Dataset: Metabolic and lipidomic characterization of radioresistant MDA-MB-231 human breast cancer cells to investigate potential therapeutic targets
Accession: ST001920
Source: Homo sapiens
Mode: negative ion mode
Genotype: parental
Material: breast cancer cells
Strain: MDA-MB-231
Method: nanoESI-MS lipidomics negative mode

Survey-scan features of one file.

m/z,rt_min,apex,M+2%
816.4,1.12,2.1e3,-
582.0,1.13,3.3e3,-
600.1,1.13,3.2e3,-
1065.6,1.13,2.6e3,-
626.2,1.13,2.5e3,-
886.9,1.13,2.3e3,-
864.6,1.13,3.5e3,-
598.2,1.13,2.7e3,-
588.8,1.13,2.6e3,-
616.1,1.13,5.0e3,-
886.6,1.13,4.8e3,-
559.5,1.13,4.2e3,-
778.6,1.13,2.1e3,-
551.1,1.13,3.4e3,-
606.1,1.13,2.6e3,-
805.7,1.13,2.6e3,-
784.2,1.14,2.9e3,-
622.1,1.14,2.4e3,-
750.6,1.14,2.3e3,-
759.3,1.14,4.7e3,-
568.4,1.14,4.4e3,-
748.6,1.14,3.7e3,-
578.5,1.14,3.7e3,-
888.7,1.14,2.5e3,-
758.4,1.14,2.4e3,-
538.4,1.14,4.8e3,-
606.9,1.14,4.0e3,-
632.2,1.14,3.0e3,-
626.4,1.14,2.1e3,-
1068.6,1.14,2.1e3,-
616.5,1.14,3.8e3,-
580.2,1.14,3.5e3,-
861.4,1.14,2.4e3,-
582.9,1.14,5.5e3,-
566.9,1.14,4.3e3,-
611.5,1.14,3.4e3,-
836.6,1.14,3.0e3,-
613.3,1.14,2.8e3,-
809.9,1.14,2.5e3,-
1067.6,1.14,2.1e3,-
596.2,1.15,5.2e3,-
559.3,1.15,3.9e3,-
552.1,1.15,3.8e3,-
613.1,1.15,3.1e3,-
509.7,1.15,2.6e3,-
831.7,1.15,2.2e3,-
587.7,1.15,3.3e3,-
509.1,1.15,5.3e3,-
760.8,1.15,4.8e3,-
592.0,1.15,4.5e3,-
818.4,1.15,3.6e3,-
864.8,1.15,2.9e3,-
598.4,1.15,2.4e3,-
805.5,1.16,3.2e3,-
567.6,1.16,2.9e3,-
600.0,1.16,2.8e3,-
618.3,1.16,2.6e3,-
1067.9,1.16,2.5e3,-
1068.3,1.16,2.2e3,-
865.5,1.16,2.2e3,-
832.2,1.16,2.1e3,-
721.6,1.16,2.1e3,-
539.1,1.16,5.3e3,-
612.9,1.16,3.7e3,-
818.6,1.16,3.1e3,-
776.6,1.16,2.8e3,-
887.2,1.16,2.7e3,-
631.1,1.16,2.5e3,-
630.4,1.16,2.5e3,-
548.3,1.16,2.5e3,-
1063.3,1.16,2.2e3,-
804.4,1.16,2.1e3,-
558.9,1.16,5.1e3,-
789.5,1.16,4.8e3,-
608.0,1.16,4.6e3,-
807.1,1.16,4.5e3,-
810.7,1.16,2.4e3,-
804.8,1.16,2.1e3,-
511.2,1.17,4.8e3,-
538.0,1.17,4.7e3,-
744.5,1.17,2.6e3,-
507.4,1.17,2.3e3,-
556.3,1.17,2.1e3,-
888.3,1.17,2.1e3,-
568.4,1.17,5.3e3,-
583.1,1.17,5.2e3,-
591.1,1.17,3.4e3,-
1013.4,1.17,2.5e3,-
609.5,1.17,4.2e3,-
835.6,1.17,3.9e3,-
550.1,1.17,4.2e3,-
509.1,1.17,5.3e3,-
632.1,1.17,3.2e3,-
863.6,1.18,5.4e3,-
596.1,1.18,5.3e3,-
588.1,1.18,4.9e3,-
861.6,1.18,3.4e3,-
592.7,1.18,3.2e3,-
626.2,1.18,2.9e3,-
1062.9,1.18,2.2e3,-
886.6,1.18,4.3e3,-
758.0,1.18,3.8e3,-
559.6,1.18,3.1e3,-
610.0,1.18,5.4e3,-
863.9,1.18,3.1e3,-
831.2,1.18,2.8e3,-
783.3,1.18,2.2e3,-
583.6,1.19,4.1e3,-
616.1,1.19,5.2e3,-
511.1,1.19,4.6e3,-
567.8,1.19,3.6e3,-
591.2,1.19,3.1e3,-
592.8,1.19,3.0e3,-
789.8,1.19,2.6e3,-
533.7,1.19,2.4e3,-
568.3,1.19,4.4e3,-
886.1,1.19,3.3e3,-
719.6,1.19,2.9e3,-
599.4,1.19,2.4e3,-
550.6,1.19,2.3e3,-
784.7,1.19,2.9e3,-
577.2,1.19,2.8e3,-
618.5,1.19,2.2e3,-
592.1,1.19,3.9e3,-
615.1,1.20,3.1e3,-
819.5,1.20,2.6e3,-
642.0,1.20,2.2e3,-
785.2,1.20,5.6e3,-
576.1,1.20,3.8e3,-
762.1,1.20,2.9e3,-
818.6,1.20,2.9e3,-
539.1,1.20,5.0e3,-
808.2,1.20,4.4e3,-
640.0,1.20,3.1e3,-
533.1,1.20,2.5e3,-
810.4,1.20,2.3e3,-
804.5,1.20,2.1e3,-
560.6,1.20,4.8e3,-
557.2,1.20,3.3e3,-
569.2,1.20,2.8e3,-
757.9,1.20,3.6e3,-
775.6,1.20,3.0e3,-
507.2,1.20,2.2e3,-
540.2,1.21,4.1e3,-
759.4,1.21,4.0e3,-
580.2,1.21,3.4e3,-
581.0,1.21,3.0e3,-
624.2,1.21,2.3e3,-
656.4,1.21,2.2e3,-
510.0,1.21,2.2e3,-
807.1,1.21,4.4e3,-
588.9,1.21,2.9e3,-
567.3,1.21,4.3e3,-
587.7,1.21,3.6e3,-
511.4,1.21,3.6e3,-
844.6,1.21,2.1e3,-
761.7,1.21,4.0e3,-
576.4,1.21,2.9e3,-
615.5,1.22,3.2e3,-
805.4,1.22,3.0e3,-
888.6,1.22,3.0e3,-
623.1,1.22,2.4e3,-
620.6,1.22,2.3e3,-
600.1,1.22,3.5e3,-
589.8,1.22,3.3e3,-
718.8,1.22,2.9e3,-
1063.9,1.22,2.5e3,-
607.5,1.22,2.1e3,-
578.3,1.22,5.1e3,-
784.5,1.22,3.6e3,-
1088.5,1.22,2.7e3,-
1064.2,1.22,2.3e3,-
789.4,1.22,5.6e3,-
863.6,1.22,5.2e3,-
718.6,1.22,5.1e3,-
861.6,1.22,4.3e3,-
580.1,1.22,3.8e3,-
577.3,1.22,3.2e3,-
883.6,1.22,2.8e3,-
632.8,1.22,2.7e3,-
557.5,1.22,2.4e3,-
1062.4,1.22,2.2e3,-
631.7,1.22,2.1e3,-
835.8,1.22,5.3e3,-
511.1,1.22,5.0e3,-
757.9,1.22,4.7e3,-
567.2,1.22,4.5e3,-
558.2,1.22,3.6e3,-
834.2,1.22,3.1e3,-
1064.6,1.22,3.1e3,-
614.4,1.22,3.0e3,-
722.4,1.22,2.4e3,-
750.5,1.22,2.3e3,-
1086.6,1.22,2.2e3,-
764.4,1.22,2.1e3,-
744.6,1.22,2.1e3,-
616.2,1.23,5.3e3,-
783.9,1.23,3.3e3,-
551.1,1.23,3.3e3,-
634.2,1.23,3.1e3,-
598.2,1.23,2.8e3,-
634.6,1.23,2.2e3,-
590.3,1.23,4.6e3,-
538.6,1.23,4.1e3,-
748.6,1.23,4.0e3,-
784.0,1.23,3.8e3,-
834.6,1.23,3.5e3,-
888.6,1.23,3.4e3,-
762.2,1.23,3.1e3,-
1068.5,1.23,2.5e3,-
832.9,1.23,2.1e3,-
1061.4,1.23,2.1e3,-
626.3,1.23,3.2e3,-
844.3,1.23,3.1e3,-
810.4,1.23,3.0e3,-
832.4,1.23,2.7e3,-
639.5,1.23,2.5e3,-
569.3,1.23,2.5e3,-
576.9,1.23,2.5e3,-
732.5,1.23,2.2e3,-
812.3,1.23,2.2e3,-
600.7,1.23,2.2e3,-
1062.7,1.23,2.1e3,-
614.0,1.23,4.1e3,-
616.6,1.23,4.1e3,-
758.5,1.23,3.8e3,-
552.1,1.23,3.4e3,-
816.3,1.23,2.6e3,-
812.5,1.23,2.5e3,-
619.0,1.23,2.4e3,-
1040.4,1.23,2.3e3,-
1061.3,1.23,2.3e3,-
1097.4,1.23,2.1e3,-
578.0,1.23,5.0e3,-
608.1,1.23,4.6e3,-
615.6,1.23,4.2e3,-
556.8,1.23,3.9e3,-
613.8,1.23,3.2e3,-
804.6,1.23,2.4e3,-
575.3,1.23,2.3e3,-
539.1,1.24,4.5e3,-
577.6,1.24,4.1e3,-
776.6,1.24,3.2e3,-
1065.6,1.24,2.8e3,-
642.0,1.24,2.6e3,-
1069.3,1.24,2.6e3,-
774.6,1.24,2.4e3,-
1063.4,1.24,2.3e3,-
748.4,1.24,3.8e3,-
632.1,1.24,3.3e3,-
1088.4,1.24,3.1e3,-
819.4,1.24,3.1e3,-
816.4,1.24,2.5e3,-
620.2,1.24,2.3e3,-
512.0,1.24,2.1e3,-
1030.6,1.24,2.1e3,-
808.0,1.24,5.5e3,-
833.7,1.24,3.6e3,-
613.2,1.24,3.6e3,-
617.1,1.24,3.2e3,-
589.4,1.24,3.0e3,-
838.5,1.24,2.8e3,-
832.7,1.24,2.7e3,-
775.6,1.24,2.6e3,-
625.2,1.24,2.2e3,-
631.7,1.24,2.2e3,-
593.3,1.24,4.6e3,-
746.5,1.24,2.6e3,-
864.9,1.24,2.4e3,-
641.2,1.24,2.3e3,-
1041.9,1.24,2.2e3,-
1039.5,1.24,2.2e3,-
648.2,1.24,2.1e3,-
585.7,1.25,5.2e3,-
594.9,1.25,4.3e3,-
576.0,1.25,3.8e3,-
806.4,1.25,3.4e3,-
1065.3,1.25,2.9e3,-
549.1,1.25,2.8e3,-
1067.6,1.25,2.7e3,-
552.3,1.25,2.7e3,-
508.6,1.25,2.7e3,-
634.0,1.25,2.6e3,-
560.5,1.25,4.4e3,-
560.2,1.25,4.0e3,-
833.5,1.25,3.4e3,-
600.0,1.25,3.1e3,-
548.0,1.25,2.2e3,-
1036.5,1.25,2.2e3,-
624.8,1.25,2.1e3,-
818.4,1.25,4.3e3,-
550.1,1.25,3.6e3,-
638.2,1.25,3.1e3,-
618.0,1.25,3.1e3,-
1058.0,1.25,2.2e3,-
640.7,1.25,2.2e3,-
1064.3,1.25,3.6e3,-
597.2,1.25,3.5e3,-
889.6,1.25,3.5e3,-
579.1,1.25,3.1e3,-
622.0,1.25,3.0e3,-
792.5,1.25,3.0e3,-
623.7,1.25,2.8e3,-
606.2,1.25,2.7e3,-
820.5,1.25,2.6e3,-
642.2,1.25,2.3e3,-
913.6,1.25,2.2e3,-
716.5,1.25,2.2e3,-
536.0,1.25,5.6e3,-
588.0,1.25,4.7e3,-
784.0,1.25,4.0e3,-
757.6,1.25,3.6e3,-
592.5,1.25,3.5e3,-
578.6,1.25,3.4e3,-
559.6,1.25,3.3e3,-
774.3,1.25,3.3e3,-
1040.5,1.25,3.0e3,-
791.4,1.25,2.6e3,-
750.7,1.25,2.3e3,-
607.0,1.26,4.2e3,-
818.5,1.26,4.0e3,-
834.3,1.26,3.6e3,-
591.1,1.26,3.3e3,-
1065.8,1.26,3.1e3,-
776.7,1.26,2.9e3,-
632.9,1.26,2.6e3,-
845.4,1.26,2.6e3,-
648.8,1.26,2.2e3,-
889.9,1.26,2.2e3,-
535.8,1.26,5.3e3,-
789.4,1.26,4.9e3,-
592.2,1.26,4.8e3,-
758.2,1.26,4.5e3,-
836.5,1.26,4.4e3,-
640.9,1.26,2.2e3,-
615.6,1.26,4.3e3,-
809.3,1.26,4.0e3,-
596.8,1.26,3.6e3,-
835.2,1.26,3.3e3,-
597.8,1.26,3.1e3,-
642.5,1.26,2.8e3,-
1030.1,1.26,2.5e3,-
548.9,1.26,2.5e3,-
884.6,1.26,2.4e3,-
718.6,1.26,5.3e3,-
538.0,1.26,4.7e3,-
631.1,1.26,3.1e3,-
876.3,1.26,2.7e3,-
911.6,1.26,2.2e3,-
828.5,1.26,2.1e3,-
608.3,1.26,5.4e3,-
790.4,1.26,4.3e3,-
759.4,1.26,3.7e3,-
749.6,1.26,2.6e3,-
834.9,1.26,2.5e3,-
630.5,1.26,2.5e3,-
1062.4,1.26,2.2e3,-
1066.6,1.27,2.7e3,-
1040.7,1.27,2.5e3,-
1036.5,1.27,2.3e3,-
784.2,1.27,5.0e3,-
808.5,1.27,4.6e3,-
808.9,1.27,4.0e3,-
809.2,1.27,3.4e3,-
819.5,1.27,3.4e3,-
613.5,1.27,3.2e3,-
630.6,1.27,3.0e3,-
575.7,1.27,2.9e3,-
821.4,1.27,2.4e3,-
775.7,1.27,2.4e3,-
623.3,1.27,2.4e3,-
773.6,1.27,2.3e3,-
1087.1,1.27,2.2e3,-
1014.5,1.27,2.1e3,-
830.5,1.27,2.1e3,-
761.4,1.27,4.9e3,-
557.0,1.27,4.0e3,-
580.4,1.27,4.0e3,-
583.6,1.27,3.7e3,-
633.0,1.27,3.1e3,-
606.5,1.27,3.0e3,-
1038.6,1.27,2.6e3,-
837.5,1.27,2.4e3,-
1063.2,1.27,2.3e3,-
862.6,1.27,2.3e3,-
1086.7,1.27,2.2e3,-
582.5,1.27,5.2e3,-
510.7,1.27,4.0e3,-
818.8,1.27,3.7e3,-
883.5,1.27,3.5e3,-
831.5,1.27,2.8e3,-
624.1,1.27,2.7e3,-
628.1,1.27,2.3e3,-
763.5,1.27,2.2e3,-
913.6,1.27,2.2e3,-
748.5,1.28,4.5e3,-
512.3,1.28,2.2e3,-
716.6,1.28,2.2e3,-
1060.2,1.28,2.1e3,-
578.2,1.28,5.2e3,-
